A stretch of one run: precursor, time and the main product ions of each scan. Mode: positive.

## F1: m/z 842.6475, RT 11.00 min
840.6426 100.0
731.5804 56.9
730.5241 49.6
506.2626 39.3
732.5165 38.5
320.0808 37.8
840.5277 35.5
280.1497 32.8
709.5645 32.8
616.3616 30.5
734.5300 30.5
133.1006 29.8
771.1774 29.8
785.6115 29.8
728.4819 29.4
216.1325 29.0
261.1322 29.0
411.2290 28.2

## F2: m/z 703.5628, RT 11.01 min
703.5592 100.0
137.0680 71.4
589.4728 19.3
701.5491 14.6
115.0863 14.3
701.5855 10.5
686.5120 8.9
686.5552 8.9
590.4817 8.7
138.0681 7.4
685.5468 7.1
700.5350 6.5
375.2968 6.3
701.5000 6.2
173.0906 5.6
293.2213 5.5
591.4677 5.3
411.3344 5.1

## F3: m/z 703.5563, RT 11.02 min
703.5665 100.0
137.0724 95.2
115.0907 19.5
589.4824 19.3
375.3042 18.6
411.3144 17.3
686.5502 15.0
701.5679 10.1
687.5578 8.8
685.5815 8.0
685.5414 7.4
429.3336 7.3
138.0723 6.8
701.4890 6.8
395.3198 6.7
412.3169 6.6
407.2925 6.3
393.3295 6.3

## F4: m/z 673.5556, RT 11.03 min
673.5536 100.0
137.0716 59.0
115.0896 44.1
670.5190 15.9
417.3141 12.8
559.4905 12.8
657.5196 12.0
561.4825 11.7
377.3040 11.6
559.4597 10.9
671.5198 10.4
167.0907 8.4
559.6322 8.1
656.5280 8.0
600.4173 7.8
350.3010 7.7
373.2871 7.7
247.2437 7.5

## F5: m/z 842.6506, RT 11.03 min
840.5717 100.0
840.6381 100.0
840.6687 84.7
730.5156 68.1
314.1809 49.0
731.5453 44.3
423.2819 42.6
709.5385 40.0
616.3773 39.1
235.0381 35.7
711.5326 34.0
107.0855 33.2
246.1090 32.8
371.3063 31.1
563.1639 30.7
459.1800 29.8
734.5424 29.8
415.1898 28.5

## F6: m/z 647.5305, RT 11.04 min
115.0861 100.0
137.0653 54.3
351.3095 44.1
369.3147 40.9
116.0736 29.1
351.3425 28.0
352.3010 27.8
351.2747 26.2
645.5237 24.1
533.4905 23.2
138.0581 21.1
644.5228 20.0
333.2994 19.9
352.3355 19.6
391.2812 19.6
397.3453 17.6
237.2250 17.2
192.1762 15.6

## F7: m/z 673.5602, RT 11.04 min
137.0713 100.0
673.5562 73.0
559.4799 23.6
671.5282 18.4
670.4323 16.9
657.5514 15.8
386.2978 14.1
350.2939 13.9
560.4252 13.6
115.0822 12.8
391.3036 12.7
392.2548 12.7
378.3250 12.6
670.6023 12.6
118.0908 12.5
139.1158 12.0
351.3104 12.0
671.6067 11.3

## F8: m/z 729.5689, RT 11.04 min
729.5756 100.0
137.0706 47.3
726.5445 44.4
164.0100 39.1
727.5133 37.8
726.4950 31.2
727.5535 30.7
727.5905 29.0
727.4697 26.1
615.4931 20.1
586.5233 19.0
136.0599 18.6
107.0811 16.7
313.0217 16.6
168.9828 16.0
725.8563 15.4
177.0563 15.0
706.1596 14.9

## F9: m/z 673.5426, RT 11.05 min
137.0683 100.0
673.5353 71.6
115.0862 33.2
391.2868 23.6
559.4634 23.1
658.5106 18.3
671.5286 17.8
603.4796 17.4
670.5646 14.0
141.0641 13.9
116.0888 13.3
391.3165 13.3
407.3465 11.6
413.2802 11.6
603.5083 11.6
414.2931 10.9
342.3039 10.8
414.2643 10.5

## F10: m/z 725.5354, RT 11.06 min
586.4786 100.0
164.0103 95.4
177.0627 94.3
120.9637 89.2
723.5327 88.1
615.5144 76.1
181.0848 74.4
152.1478 67.0
685.5170 63.1
115.0834 62.5
137.0668 61.4
585.4741 60.2
710.0760 60.2
429.2662 59.1
165.1151 58.0
160.0429 56.3
657.5391 55.7
486.0422 52.3

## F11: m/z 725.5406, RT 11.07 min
585.4634 100.0
685.4054 88.8
685.4449 79.0
164.0084 77.1
723.5404 66.8
195.0645 62.9
429.2394 58.0
586.4720 58.0
248.0316 56.1
423.1234 55.6
161.1309 53.2
256.0918 52.2
723.4651 50.7
564.5153 49.7
123.1317 48.8
657.5372 48.3
187.0489 47.8
214.0724 47.8

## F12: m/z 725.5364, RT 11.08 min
585.4995 100.0
177.0541 89.0
686.4463 79.3
164.0150 69.1
685.4039 66.5
686.4095 62.1
168.0140 57.7
683.4701 50.6
361.0852 49.4
178.0689 47.6
192.0698 47.6
225.0967 47.6
217.0539 47.1
552.3337 47.1
385.2623 45.8
388.2428 44.5
415.3078 44.0
483.3716 42.3

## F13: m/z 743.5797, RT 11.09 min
633.4325 100.0
635.4166 65.5
241.0774 61.7
635.4713 52.5
634.4349 50.2
369.2536 46.0
409.2039 42.2
521.2885 42.2
195.0030 41.4
233.0184 41.0
599.5078 39.9
577.5066 39.5
550.5118 37.2
110.1018 36.4
679.5519 35.3
523.3353 34.9
740.8819 34.5
177.0702 34.1

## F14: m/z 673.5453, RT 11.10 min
137.0700 100.0
673.5515 80.5
603.5209 37.5
138.0741 29.8
670.5382 26.9
391.2809 23.5
603.4381 22.4
656.5392 22.1
386.3329 18.1
671.4825 15.1
340.3121 14.0
156.1384 13.9
561.4212 13.7
604.5261 13.7
559.4422 13.0
95.0806 12.9
128.1295 12.6
115.0922 12.2

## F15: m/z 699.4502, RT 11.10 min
137.0701 100.0
697.4904 53.7
116.0841 44.4
589.5193 36.2
129.1040 33.3
696.5234 31.1
696.5735 30.1
414.2820 29.4
686.4810 28.6
115.0891 27.8
415.2189 26.1
686.5308 26.1
417.3205 23.5
399.3053 21.6
301.2290 21.4
589.4618 21.2
696.3909 21.2
249.2211 20.8

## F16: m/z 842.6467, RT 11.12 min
842.6448 100.0
840.5983 18.4
730.5418 7.4
336.1513 6.7
840.8546 6.6
548.2081 5.8
726.5602 5.5
728.5478 5.5
352.2030 5.3
341.2227 5.1
178.1289 5.0
161.1214 4.9
731.4729 4.9
685.5107 4.7
579.4741 4.7
504.2431 4.5
262.9921 4.4
717.9875 4.4

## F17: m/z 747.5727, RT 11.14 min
747.5812 100.0
745.5962 91.1
745.5474 68.1
633.4554 27.7
634.4252 23.5
635.4318 23.5
635.4755 16.5
724.5049 13.2
743.5845 12.1
409.1667 11.9
634.4678 11.3
636.4608 10.4
409.1921 10.0
186.1007 9.7
200.0866 9.7
682.5574 9.7
227.0672 8.9
365.3048 8.8

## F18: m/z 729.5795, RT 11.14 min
137.0646 100.0
726.5615 97.0
726.1606 77.3
616.5096 65.1
725.8538 55.3
615.5273 52.3
615.4783 49.0
164.0042 46.7
164.0209 44.7
576.6670 42.1
727.5347 42.1
167.9904 41.5
727.5695 39.1
233.2187 36.5
725.5013 36.5
685.4030 36.2
724.8903 32.6
187.0420 32.2

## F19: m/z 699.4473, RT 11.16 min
699.4484 100.0
697.5324 64.2
696.5480 44.1
137.0736 38.7
695.5792 34.9
589.4755 32.0
418.3325 29.8
443.2848 28.9
137.0509 28.2
401.2464 24.7
695.6512 23.5
561.5082 22.7
697.4649 22.3
685.5990 21.3
427.2190 20.4
205.0862 19.2
417.3342 19.2
535.5152 17.5

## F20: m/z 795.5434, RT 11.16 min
725.5359 100.0
722.5096 64.2
721.5139 60.0
722.5599 47.3
625.5756 29.6
726.5566 29.6
626.5447 29.3
187.1277 27.2
725.4955 26.9
726.5090 25.1
602.9559 24.8
723.8302 24.8
675.9653 24.5
418.2402 24.3
235.1467 24.0
370.3150 23.7
721.4400 23.7
793.5080 23.7

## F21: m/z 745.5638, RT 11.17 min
633.4233 100.0
743.5311 50.6
634.4297 39.9
521.3039 37.6
635.4090 36.7
195.0116 33.2
231.0627 30.6
522.2865 30.4
635.5044 28.3
635.4457 26.9
524.4811 25.8
743.6857 25.3
744.0235 24.6
633.5076 24.4
742.7245 23.4
124.0802 23.0
369.2415 23.0
725.8564 23.0

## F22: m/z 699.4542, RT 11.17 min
696.6127 100.0
115.0841 89.1
697.6100 83.6
137.0806 65.5
696.5409 50.1
164.0158 46.7
587.5016 46.1
116.0819 44.7
265.2415 44.7
695.5832 44.7
557.4918 44.4
141.0570 41.0
413.3569 39.9
129.0993 36.8
389.3187 35.8
414.3519 35.8
413.3326 34.5
543.4677 33.1

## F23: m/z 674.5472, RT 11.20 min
137.0704 100.0
672.4073 28.0
115.0754 23.6
672.6448 22.4
561.4445 21.6
674.5444 21.3
115.0923 19.9
673.0099 17.4
138.0653 17.0
672.4673 16.4
378.2891 15.7
139.1454 15.3
656.5505 14.5
279.2916 13.5
656.5014 13.5
241.1326 12.7
395.3601 12.0
309.3212 11.9

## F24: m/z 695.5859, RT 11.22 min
115.0870 100.0
411.3232 31.5
693.6165 22.6
129.1044 18.2
693.5714 18.1
399.3269 17.3
109.0977 14.1
413.2868 13.8
116.0689 12.8
411.2808 12.7
393.3024 12.5
113.0806 10.7
692.5919 10.4
133.1006 10.3
412.3385 9.6
400.3078 9.5
429.4117 9.3
412.2942 9.1

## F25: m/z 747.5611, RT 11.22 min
745.5542 100.0
633.4285 57.0
635.4503 32.1
745.4774 20.9
634.4573 20.5
636.4512 17.0
521.3124 16.0
523.3467 14.0
197.0229 12.1
329.2125 11.6
185.0688 11.3
427.2362 11.2
450.2386 11.2
728.0125 11.0
443.4501 10.9
115.0066 10.7
184.0700 10.4
521.3632 10.3

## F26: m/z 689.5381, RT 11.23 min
137.0712 100.0
687.5634 81.8
575.4677 33.7
115.0881 22.5
395.3528 18.3
576.4771 17.8
411.3332 17.1
673.5005 12.1
687.6962 10.6
391.2871 10.5
686.5729 9.6
159.0746 8.7
670.5440 8.7
672.5383 8.3
672.4988 8.3
669.5388 7.7
671.5858 7.5
686.4809 7.4

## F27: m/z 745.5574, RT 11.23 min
745.5555 100.0
633.4489 42.7
521.3082 39.2
633.3966 29.5
743.4902 26.5
634.4340 24.2
635.4853 21.3
743.5405 19.1
741.6793 18.8
211.0657 18.6
431.4174 17.7
725.4728 16.5
633.3350 16.2
635.4236 15.6
133.1027 15.4
633.3031 15.3
742.5396 14.7
177.0793 14.4

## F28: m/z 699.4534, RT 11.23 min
696.5672 100.0
137.0726 94.4
137.0520 67.9
589.4639 61.6
696.6147 59.0
685.4938 53.0
695.5543 47.4
159.0831 42.6
115.0821 41.8
129.0958 38.4
655.4406 36.6
697.3319 36.2
141.0830 34.7
419.3190 32.5
467.2747 31.3
437.2607 29.9
697.4987 29.9
147.1090 28.7

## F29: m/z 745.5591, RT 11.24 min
745.5590 100.0
633.4222 28.0
195.0056 14.6
743.5965 12.8
743.5273 12.7
742.5929 11.3
634.4210 10.5
109.1028 8.3
635.4319 8.0
681.2751 7.8
725.5186 7.7
191.1156 7.3
521.3262 7.3
181.0448 7.1
308.3013 6.5
523.3677 6.4
464.3823 6.2
185.0271 6.0

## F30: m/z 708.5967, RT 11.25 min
115.0858 100.0
411.3556 40.0
429.3424 37.2
411.3105 36.7
394.2914 23.8
708.6071 23.0
393.3194 21.5
705.4822 19.4
412.3000 19.2
412.3427 18.3
137.0694 17.3
430.3438 16.3
375.2917 16.2
429.2722 15.5
706.1591 14.6
394.3272 14.3
413.2413 14.2
116.0887 13.9

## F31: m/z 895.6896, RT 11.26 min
895.6849 100.0
283.2639 4.8
164.0033 2.9
226.9469 2.8
863.6625 2.7
207.0629 2.6
344.9932 2.6
318.1851 2.5
117.0911 2.5
845.5699 2.4
893.5702 2.4
824.6160 2.2
175.1400 2.1
310.2917 2.1
270.9559 2.0
101.0790 2.0
532.3260 1.8
377.3405 1.7

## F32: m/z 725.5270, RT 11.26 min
725.5374 100.0
177.0677 31.7
429.2764 28.2
164.0117 19.6
120.9714 15.8
207.0356 12.1
107.9645 11.7
677.4575 11.4
593.0516 11.3
234.1220 11.1
203.0106 10.6
585.4472 10.6
685.4468 10.2
626.5098 9.8
341.2575 9.7
164.0393 9.6
579.4009 9.6
615.4744 9.6

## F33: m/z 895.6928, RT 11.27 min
192.9853 100.0
763.5021 97.7
217.1048 92.2
493.4118 85.1
749.2477 64.9
309.2906 62.5
406.1853 61.7
765.5417 61.7
493.2563 60.2
167.1440 57.8
862.0936 57.0
329.0361 56.3
875.4692 56.3
587.5558 55.5
880.6526 53.9
371.0617 53.1
207.1346 52.3
695.5662 50.8

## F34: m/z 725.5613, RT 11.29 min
677.4530 100.0
164.0085 72.8
585.5055 68.6
121.1012 60.7
230.0750 59.2
563.4716 58.7
723.5338 58.2
137.0692 52.9
443.2166 52.4
505.3338 51.9
722.4572 50.8
722.5701 50.3
163.9648 47.1
563.5089 46.6
625.5903 45.0
722.0554 45.0
460.2760 44.5
135.1237 44.0

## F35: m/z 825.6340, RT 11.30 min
825.6456 100.0
712.5214 7.4
821.5758 6.7
823.5471 6.5
822.5867 6.1
203.0479 5.8
823.8801 5.7
795.5825 5.6
231.1139 5.4
822.2266 5.2
652.9607 5.1
711.5073 5.1
351.2209 5.1
753.5038 5.0
357.0851 4.8
187.1246 4.8
757.4944 4.8
721.5500 4.7

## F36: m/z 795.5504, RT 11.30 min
721.5455 100.0
725.5258 80.7
722.4984 70.7
721.4791 60.6
726.5432 34.8
795.5574 31.9
726.4851 30.0
266.9808 24.5
207.0398 24.1
723.5233 23.7
725.5836 23.5
192.0605 22.6
99.0947 21.2
722.4025 19.7
663.5743 18.9
721.4032 18.9
723.4689 18.9
383.2749 18.7

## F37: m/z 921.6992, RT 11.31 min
921.6949 100.0
309.2796 2.6
725.5396 2.3
310.2794 2.2
368.2526 2.1
817.0065 2.1
309.3239 2.1
235.1504 2.0
310.2964 2.0
135.0405 1.9
205.1905 1.9
862.0303 1.9
349.2958 1.7
917.2500 1.7
917.1749 1.6
285.0140 1.5
580.8904 1.5
513.3109 1.5

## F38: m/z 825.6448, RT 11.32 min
822.2418 100.0
263.1180 82.5
822.5900 70.3
173.0784 64.2
753.5698 62.2
764.5321 60.8
823.2123 60.8
256.9986 60.1
824.0458 60.1
219.0949 58.1
396.2278 57.4
525.0275 54.7
219.1856 52.7
648.9036 52.7
579.0191 52.0
697.9594 50.7
124.0470 48.6
312.9794 48.6

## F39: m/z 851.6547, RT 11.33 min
851.6528 100.0
847.6635 11.5
849.6689 7.7
848.6348 7.4
737.5396 7.3
225.0846 6.4
765.6534 6.4
223.0791 5.9
850.0337 5.2
174.1108 5.1
441.2747 5.1
849.6210 5.1
156.0698 4.9
642.5108 4.9
849.7439 4.9
772.4949 4.9
578.0427 4.8
283.2745 4.7

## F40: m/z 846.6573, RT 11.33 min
846.6456 100.0
711.5410 12.4
822.5500 10.9
604.4576 8.7
711.5781 8.1
283.2706 7.4
250.0938 6.6
520.3409 6.4
309.2896 6.1
842.9297 6.1
535.2090 5.7
369.3196 5.6
844.0633 5.5
151.1556 5.4
688.4131 5.2
710.6612 5.2
586.4178 5.0
390.2300 4.9

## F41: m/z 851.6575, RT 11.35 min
851.6465 100.0
222.0663 3.0
849.6517 2.7
668.4218 2.6
607.4937 2.5
165.0975 2.5
705.5602 2.5
285.0410 2.4
848.6703 2.3
847.6748 2.2
522.3451 2.1
657.5813 2.1
711.5012 2.1
712.5315 2.1
359.2226 2.1
714.5583 2.0
510.9798 1.9
310.2884 1.9

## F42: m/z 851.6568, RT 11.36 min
851.6599 100.0
848.6587 3.1
310.2731 2.5
506.3514 2.5
712.5399 2.3
704.5573 2.2
596.9449 2.1
847.6698 2.0
703.5731 2.0
403.3283 1.9
848.7080 1.9
313.1117 1.9
819.5044 1.9
409.2748 1.9
345.1827 1.9
711.5289 1.8
641.4858 1.8
395.2200 1.7

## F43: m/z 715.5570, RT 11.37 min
713.4467 100.0
715.5656 64.1
601.4599 32.8
137.0640 28.3
712.5127 26.5
712.4836 24.7
711.4778 23.5
243.2280 19.1
652.3823 16.3
105.0689 16.1
669.5085 15.9
713.6712 14.1
186.0472 13.4
237.0851 13.4
577.3474 13.3
577.5103 13.3
712.9864 13.1
433.2390 12.3

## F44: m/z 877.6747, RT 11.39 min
877.6658 100.0
850.1116 3.0
501.4151 2.9
711.5559 2.5
773.0143 2.5
168.0523 2.4
191.1857 2.4
367.2979 2.3
675.4684 2.3
311.2921 2.2
710.5316 2.1
818.7841 2.1
874.9050 2.1
176.0661 2.1
669.4947 2.0
709.5408 2.0
573.3461 1.9
234.0886 1.9

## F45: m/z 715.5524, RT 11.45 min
713.4669 100.0
137.0727 28.6
715.5467 23.7
713.5908 21.2
712.5292 17.2
602.4917 11.2
430.2846 10.7
711.5460 9.2
197.0756 8.6
195.0089 7.8
711.5104 7.7
320.1864 7.7
251.1046 7.5
138.0557 7.4
253.1121 7.4
301.2290 7.3
601.4986 7.0
432.3555 6.8

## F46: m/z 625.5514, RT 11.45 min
115.0879 100.0
351.3040 43.9
369.3163 30.3
352.2946 26.0
622.0422 24.3
116.0762 23.6
237.2264 15.8
371.3349 15.3
133.1008 11.6
333.2939 9.5
625.5605 8.9
370.3211 7.5
141.0695 7.5
387.3322 7.2
121.1036 6.4
159.0837 6.1
353.3027 6.0
305.2980 5.8

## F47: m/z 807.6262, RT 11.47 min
807.6326 100.0
805.5505 4.5
334.3262 4.2
149.1324 3.0
805.5032 3.0
534.2664 2.9
417.2599 2.7
238.0175 2.6
186.0764 2.5
669.5162 2.4
238.9697 2.3
217.1998 2.1
671.5544 2.1
198.9699 2.0
371.3364 2.0
430.2611 2.0
437.2806 2.0
423.3332 2.0

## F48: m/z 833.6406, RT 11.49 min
833.6426 100.0
143.1016 4.3
725.5314 4.0
831.6817 3.8
121.0881 3.6
350.2997 3.5
831.9752 3.5
791.9904 3.4
207.0830 3.2
617.4564 3.2
213.0263 2.9
310.2698 2.9
309.2706 2.9
385.3092 2.9
831.6301 2.6
790.3958 2.5
743.7708 2.4
195.9857 2.3

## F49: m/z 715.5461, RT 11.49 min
713.4590 100.0
137.0695 55.7
712.4331 18.3
225.1009 16.1
712.5386 14.7
711.5068 14.5
146.0080 14.3
712.4827 14.2
95.0825 14.0
130.9690 14.0
682.5521 13.7
109.0949 13.6
698.5823 12.9
713.6998 12.8
239.0943 12.7
107.0771 12.4
402.3018 11.4
470.3318 11.1

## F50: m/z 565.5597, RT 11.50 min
282.2805 100.0
310.3059 67.7
281.2953 19.6
311.3245 13.4
283.2778 10.2
299.3023 8.2
327.3364 8.1
283.3055 7.4
563.3613 5.8
327.3159 5.6
312.3105 4.7
194.9728 4.6
309.3210 4.5
441.7903 4.5
237.0285 4.5
177.1593 4.3
328.3518 3.8
392.4150 3.6

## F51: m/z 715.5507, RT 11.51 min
713.4597 100.0
715.5573 25.2
137.0690 22.9
713.5759 10.1
601.4609 10.1
187.0779 9.8
644.5302 9.3
225.0776 8.6
713.6267 7.4
712.5530 6.8
239.1093 6.2
149.1395 6.1
203.1779 6.0
121.0900 5.6
247.1064 5.5
711.5211 5.2
133.1029 5.0
194.9993 5.0

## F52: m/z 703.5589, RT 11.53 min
137.0703 100.0
589.4891 25.1
686.5415 18.9
411.3205 18.2
115.0904 18.1
429.3350 12.3
685.5649 11.0
590.4971 8.6
164.0154 7.2
701.4672 6.6
687.5503 6.5
411.3606 6.1
687.6064 6.1
159.0809 5.9
407.3054 5.9
686.6063 5.6
449.2172 5.5
701.6138 5.3

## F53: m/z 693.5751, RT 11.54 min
115.0852 100.0
411.3177 42.2
375.2942 20.8
690.5428 18.7
429.3347 16.7
417.3236 14.3
137.0618 14.1
378.3060 13.6
376.2930 13.3
394.2950 13.2
675.5828 13.2
393.3073 12.7
133.0996 12.5
116.0707 11.1
141.0650 11.1
377.3090 10.5
430.3213 10.5
412.3235 9.9

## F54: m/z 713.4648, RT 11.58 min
713.4568 100.0
643.5192 34.5
644.5191 21.4
711.5116 19.6
645.5190 9.5
429.2598 9.2
227.1068 6.3
711.4492 6.2
137.0706 5.7
251.1013 5.7
710.5240 5.0
644.4551 4.6
177.0704 4.4
710.5961 4.4
627.3474 4.1
225.0860 4.0
109.1156 3.6
194.0834 3.4

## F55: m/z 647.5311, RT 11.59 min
647.5289 100.0
115.0894 70.3
137.0699 64.9
351.3066 57.7
352.2878 36.9
369.3188 36.2
533.4544 33.6
391.2948 29.4
116.0744 22.5
387.3321 21.9
645.5217 20.9
237.2241 19.2
644.5426 17.4
97.0719 13.7
630.5264 13.1
121.1029 12.6
397.3482 12.4
633.5725 10.9

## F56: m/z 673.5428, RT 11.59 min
673.5495 100.0
137.0723 56.8
559.4462 19.6
391.2878 19.2
670.5313 13.5
368.2863 13.5
561.4362 10.6
115.0850 10.4
215.1345 9.4
173.0954 8.0
349.3033 8.0
535.3901 8.0
656.5192 8.0
116.0825 7.9
351.3149 7.7
670.6270 7.7
115.1011 7.2
508.3054 7.0

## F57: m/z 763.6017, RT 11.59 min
759.5454 100.0
745.8160 60.0
695.5598 59.5
439.2860 57.2
140.9722 52.8
135.0830 52.2
199.0351 51.7
284.0133 48.9
167.9802 47.2
665.4160 46.1
748.1976 42.8
125.0877 41.7
645.5278 41.1
760.4277 40.0
203.0251 39.4
216.0458 38.3
259.2467 37.8
95.0430 37.2

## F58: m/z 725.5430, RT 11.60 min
725.5466 100.0
429.2685 46.1
177.0564 25.3
513.3104 22.2
626.5104 18.2
585.4811 16.2
564.5155 14.6
251.1235 13.1
235.1050 12.3
514.3517 12.3
722.4061 12.2
669.4277 12.0
355.2475 11.7
305.1819 11.5
187.0512 11.4
262.1345 11.4
427.3658 10.7
319.1500 10.3

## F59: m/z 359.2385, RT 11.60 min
359.2396 100.0
117.9504 10.4
313.1989 9.4

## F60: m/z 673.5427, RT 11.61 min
673.5379 100.0
137.0673 55.2
115.0878 26.7
670.5944 20.2
671.4897 16.4
559.5294 15.8
137.0471 14.1
116.0884 12.8
395.3531 12.7
559.4981 12.4
171.1260 11.6
121.0940 11.3
391.2922 11.3
126.1493 11.1
458.8236 10.5
670.6765 10.5
657.5184 10.3
414.3632 9.7

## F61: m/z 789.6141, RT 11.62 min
725.5529 100.0
726.5468 64.4
108.0790 49.3
269.3089 46.0
430.2978 42.7
316.1697 36.4
787.5728 36.0
102.1309 34.7
173.1340 33.9
786.7335 33.0
467.1684 32.6
128.0020 31.4
235.0912 31.0
470.2264 31.0
747.4045 30.6
787.7695 30.6
515.0182 29.3
573.4780 29.3

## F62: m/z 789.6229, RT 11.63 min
789.6190 100.0
101.0735 9.8
725.5371 8.4
725.5855 7.1
756.5822 4.2
723.5826 4.1
621.4470 3.6
140.0761 3.1
339.1455 3.0
721.0095 3.0
574.4844 2.9
724.6356 2.9
771.9515 2.9
334.1367 2.9
206.0584 2.8
306.2862 2.8
167.9875 2.8
253.1570 2.7

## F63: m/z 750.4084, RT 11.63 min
709.3827 100.0
711.3860 44.0
710.3767 37.4
713.4720 17.7
712.3928 12.6
713.3948 9.1
691.4909 7.8
177.0613 5.2
705.5058 5.2
694.3434 4.5
140.0670 4.4
693.3420 4.0
685.5045 3.7
369.2849 3.6
692.4912 3.6
381.2826 3.3
453.2158 3.2
195.0072 3.2

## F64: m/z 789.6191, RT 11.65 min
789.6262 100.0
725.5557 12.2
709.4131 7.6
101.0727 7.0
726.5248 6.9
711.3825 6.2
413.2911 5.1
464.2080 4.9
710.9833 4.7
600.5796 4.4
209.0859 4.4
787.7598 4.3
746.3463 3.9
721.4901 3.8
381.2165 3.7
228.0568 3.6
306.3468 3.5
704.5549 3.4

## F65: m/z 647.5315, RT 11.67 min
647.5327 100.0
115.0893 76.6
351.3026 57.1
137.0649 55.5
645.5072 41.1
369.3277 35.2
333.2860 25.0
441.2940 21.5
141.0719 20.8
533.4466 20.5
116.0766 20.4
391.3050 20.4
397.3468 19.0
630.5350 19.0
352.2798 16.7
373.2888 16.3
533.5290 16.2
629.5594 16.1

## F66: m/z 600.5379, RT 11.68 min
352.2868 100.0
115.0918 91.9
598.5077 72.4
237.2374 70.7
343.2880 66.6
209.1561 64.2
470.2043 61.0
598.6512 61.0
386.9105 60.1
116.0918 58.5
490.4753 51.2
360.2852 50.4
370.3108 50.4
597.5087 43.9
344.2960 42.3
408.2200 39.8
180.9716 26.8
227.2513 26.0

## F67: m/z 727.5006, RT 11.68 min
727.4965 100.0
725.5585 83.9
429.2742 23.3
137.0711 22.9
615.5050 18.8
725.1541 17.8
120.9688 17.7
177.0722 16.5
236.1001 15.3
514.3540 12.2
235.1108 12.1
125.1281 11.8
95.0853 11.5
683.4396 11.1
137.0479 10.7
724.6130 10.6
513.3258 9.9
725.6797 9.0

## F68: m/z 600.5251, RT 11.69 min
600.5279 100.0
369.3080 22.4
115.0899 19.5
293.2091 15.2
117.9695 12.7
370.3119 12.0
571.4249 11.7
598.6389 11.7
116.0714 11.3
353.2855 10.8
115.9592 10.4
461.0348 10.0
324.2222 9.5
595.8694 9.5
351.2874 9.2
352.3101 8.9
598.5315 7.9
465.0073 7.4

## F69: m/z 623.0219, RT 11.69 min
351.2958 100.0
369.3031 76.7
115.0870 74.3
333.2855 34.2
352.2927 28.4
387.3100 25.0
371.3244 19.8
623.0176 18.6
237.2203 18.1
159.0758 18.0
370.3062 12.5
607.5209 12.1
116.0723 11.4
133.0979 8.7
372.3275 8.4
388.3235 8.0
129.1023 7.0
539.9963 6.1

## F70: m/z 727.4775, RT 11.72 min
727.4755 100.0
725.5370 41.5
341.2458 10.8
177.0645 9.7
429.2614 9.3
164.0042 7.5
724.8421 7.0
587.4841 6.6
725.1795 6.3
120.9624 6.2
187.0437 5.4
585.5007 5.2
433.2571 5.1
201.0276 4.9
271.2350 4.8
411.2591 4.8
694.5071 4.7
167.9939 4.6

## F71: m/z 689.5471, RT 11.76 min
137.0675 100.0
689.5416 93.5
687.5641 88.5
115.0859 28.1
671.5427 19.2
575.4916 16.9
377.3071 16.3
573.4938 13.7
395.3220 12.4
687.7285 11.4
391.2877 10.3
575.4413 10.3
686.5484 10.2
574.4657 9.7
137.0925 9.7
429.3384 8.8
577.4609 8.8
411.3185 8.0

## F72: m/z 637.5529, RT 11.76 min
115.0896 100.0
116.0759 50.8
403.3105 34.1
369.3101 33.3
349.2828 31.8
384.3226 31.8
174.0839 28.5
385.3022 28.5
350.2687 26.8
133.0919 26.6
383.3207 25.3
339.2931 24.5
155.0762 18.5
311.2926 18.2
239.2312 17.2
351.3122 15.7
401.3343 15.4
386.2776 14.7

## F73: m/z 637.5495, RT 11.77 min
115.0866 100.0
116.0723 48.2
385.3134 42.0
349.2810 33.0
369.3195 27.5
352.2851 25.9
383.3302 23.3
159.0769 19.8
367.2966 17.3
339.2902 15.3
141.0649 15.2
403.3288 15.1
333.2976 14.0
350.2641 12.4
386.2989 12.2
385.3604 12.1
323.2774 12.0
635.1417 11.0

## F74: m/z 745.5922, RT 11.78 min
745.5867 100.0
195.0107 26.0
743.6426 12.3
731.0712 9.2
742.4401 9.1
691.5243 8.7
322.9660 8.5
742.6229 8.5
213.0513 8.4
236.0712 8.2
348.2488 7.8
729.2013 7.7
655.4239 7.6
604.5425 7.5
705.5092 7.4
452.0663 7.3
549.5131 7.0
389.2473 6.8

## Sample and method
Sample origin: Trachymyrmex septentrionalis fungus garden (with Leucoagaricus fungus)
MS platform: maXis
This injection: material: fungus garden; latitude and longitude as deposited: 34.58 N, 78.45 W; method: UPLC C18 reversed phase, maXis Q-TOF, ESI positive; health: healthy; setting: North Carolina (colony collection site); extract: dichloromethane-methanol 2:1
Dataset: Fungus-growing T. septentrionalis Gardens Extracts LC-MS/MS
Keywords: Trachymyrmex septentrionalis
Repository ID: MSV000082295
